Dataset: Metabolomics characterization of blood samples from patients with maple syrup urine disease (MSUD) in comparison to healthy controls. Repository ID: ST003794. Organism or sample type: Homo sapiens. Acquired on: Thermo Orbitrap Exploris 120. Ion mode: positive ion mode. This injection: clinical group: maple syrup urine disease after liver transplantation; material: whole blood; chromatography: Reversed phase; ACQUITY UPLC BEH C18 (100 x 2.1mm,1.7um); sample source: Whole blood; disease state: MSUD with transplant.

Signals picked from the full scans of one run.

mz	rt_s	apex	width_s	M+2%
150.0142	65	1.5e5	11	-
502.4813	65	1.4e5	2	-
88.0758	65	1.3e5	4	-
508.1958	65	1.3e5	3	-
338.0653	65	1.8e5	2	-
307.6027	65	1.6e5	2	-
255.2319	65	1.5e5	5	-
283.2630	65	1.4e5	13	-
155.0451	65	1.4e5	4	-
307.0581	65	2.9e5	3	-
587.5384	65	2.3e5	6	-
113.9638	65	2.2e5	7	-
344.0588	65	1.3e5	4	-
335.0431	66	7.7e5	7	-
364.1172	66	4.3e5	11	-
307.1110	66	2.7e5	2	-
83.0856	66	1.4e5	4	-
115.9643	66	1.3e5	7	-
307.1014	66	1.1e6	4	-
248.1494	66	6.0e5	3	-
181.0260	66	5.9e5	4	-
182.0865	66	2.0e5	3	-
397.0925	66	1.5e5	1	-
498.5578	66	1.4e5	8	-
334.5442	66	1.4e5	4	-
100.0141	66	1.2e5	4	-
362.0999	66	4.4e5	3	-
198.0526	66	2.4e5	2	-
337.0394	66	1.3e5	4	-
131.9037	66	1.2e5	2	-
172.9773	67	2.3e5	39	-
84.9598	67	1.3e5	1	-
73.2748	67	1.2e5	7	-
70.0125	67	5.7e5	6	-
182.9851	67	4.8e5	37	-
307.5747	67	4.6e5	3	-
269.1609	67	4.1e5	4	-
226.0839	67	4.1e5	2	-
298.0780	67	1.7e5	1	-
640.6168	67	1.3e5	2	-
